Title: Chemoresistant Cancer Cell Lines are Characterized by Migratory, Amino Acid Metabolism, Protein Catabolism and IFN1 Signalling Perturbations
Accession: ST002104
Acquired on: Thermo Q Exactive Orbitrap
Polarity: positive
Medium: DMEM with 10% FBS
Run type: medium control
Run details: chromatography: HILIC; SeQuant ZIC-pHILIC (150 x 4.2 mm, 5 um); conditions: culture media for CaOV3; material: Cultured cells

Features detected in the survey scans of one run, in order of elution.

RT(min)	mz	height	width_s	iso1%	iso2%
18.13	151.8615	4.5e5	187	-	-
18.18	328.8416	1.6e6	216	-	-
18.19	196.8842	1.0e6	188	-	-
18.19	272.2331	9.8e5	86	-	-
18.19	100.1121	6.9e5	8	-	-
18.25	147.9774	1.4e6	260	-	-
18.27	224.1280	2.4e6	364	16	-
18.28	128.9535	1.3e6	73	-	-
18.28	210.8988	1.1e6	57	-	-
18.28	333.8112	4.9e5	62	-	-
18.28	414.7814	4.7e5	24	-	-
18.30	276.1955	1.1e6	234	-	-
18.31	146.9610	5.3e5	9	-	-
18.38	212.8971	1.2e6	117	-	-
18.38	144.9591	1.2e6	11	-	-
18.38	424.7417	5.0e5	29	-	-
18.39	681.5163	1.3e6	278	-	-
18.39	136.0755	4.7e5	19	-	-
18.41	242.8804	1.5e6	78	-	-
18.41	144.9665	1.3e6	19	-	-
18.44	244.8784	1.8e6	55	-	-
18.44	146.9638	7.3e5	17	-	-
18.47	145.0038	1.7e6	19	-	-
18.47	123.9549	8.4e5	107	-	-
18.48	146.9895	1.6e6	89	-	-
18.50	146.9996	8.5e5	14	-	-
18.51	144.9607	1.9e6	5	-	-
18.51	343.3062	5.0e5	15	-	-
18.56	146.9851	2.1e6	57	-	-
18.56	144.9728	1.4e6	17	-	-
18.62	144.9609	1.5e6	8	-	-
18.62	146.9582	9.0e5	15	-	-
18.62	236.9980	6.8e5	6	-	-
18.63	418.2909	5.3e5	42	-	-
18.65	145.0014	1.9e6	5	-	-
18.65	201.9838	1.9e6	14	-	-
18.65	149.0232	8.2e5	198	-	-
18.67	230.9901	2.4e6	5	-	-
18.67	407.0430	2.3e6	5	-	-
18.67	120.0655	8.7e5	8	-	-
18.67	256.0428	4.6e5	4	-	-
18.67	212.1288	4.6e5	9	-	-
18.68	308.0911	6.1e5	6	-	-
18.70	193.0343	2.9e6	12	-	-
18.70	295.9741	1.4e6	16	-	-
18.70	175.0236	1.4e6	9	-	-
18.70	139.0028	1.3e6	13	-	-
18.70	238.0920	1.3e6	8	-	-
18.70	257.1515	7.6e5	43	-	-
18.70	299.9701	6.2e5	6	-	-
18.70	297.0565	5.0e5	14	-	-
18.71	147.0284	1.8e6	12	-	-
18.71	139.0180	1.4e6	310	-	-
18.71	297.9710	8.7e5	9	-	-
18.71	272.0076	4.8e5	12	-	-
18.73	271.9741	4.8e5	8	-	-
18.74	129.0182	1.1e6	12	-	-
18.74	277.2294	7.4e5	18	-	-
18.74	214.0999	7.3e5	31	-	-
18.74	212.1160	6.3e5	19	-	-
18.76	256.0301	7.4e5	15	-	-
18.77	144.9591	1.3e6	8	-	-
18.79	137.9832	6.3e5	17	-	-
18.80	133.0279	1.5e6	12	-	-
18.82	248.0216	1.3e6	9	-	-
18.82	147.0014	8.7e5	10	-	-
18.82	252.9768	7.5e5	14	-	-
18.82	230.9948	5.4e5	7	-	-
18.82	593.0030	5.0e5	6	-	-
18.83	331.2538	1.2e6	12	-	-
18.83	145.0303	7.3e5	26	-	-
18.83	472.3768	5.5e5	87	-	-
18.83	212.0740	4.9e5	6	-	-
18.85	100.1121	6.5e5	16	-	-
18.86	144.9387	7.4e5	29	-	-
18.86	194.0845	5.2e5	28	-	-
18.86	383.2172	5.1e5	108	-	-
18.88	455.3493	2.3e6	302	-	-
18.88	146.9616	7.7e5	15	-	-
18.88	209.1648	6.3e5	22	-	-
18.89	145.0033	1.9e6	5	-	-
18.89	144.9666	1.7e6	8	-	-
18.89	288.2531	1.0e6	85	-	-
18.91	144.9637	1.9e6	15	-	-
18.94	145.0269	9.3e5	81	-	-
18.95	144.9601	1.4e6	5	-	-
18.95	142.9385	7.0e5	13	-	-
18.95	146.9572	6.1e5	15	-	-
18.97	504.7087	4.7e5	25	-	-
18.98	229.1811	6.3e5	87	-	-
19.00	230.9901	1.3e6	8	-	-
19.00	100.1120	8.5e5	20	-	-
19.01	144.9731	1.5e6	7	-	-
19.03	343.3062	4.5e5	68	-	-
19.05	696.5370	1.9e6	282	-	-
19.06	337.1716	6.9e5	27	-	-
19.11	234.0770	1.9e6	106	-	-
19.11	250.0509	6.3e5	32	-	-
19.15	236.9980	8.0e5	24	-	-
19.15	150.1124	4.9e5	38	-	-
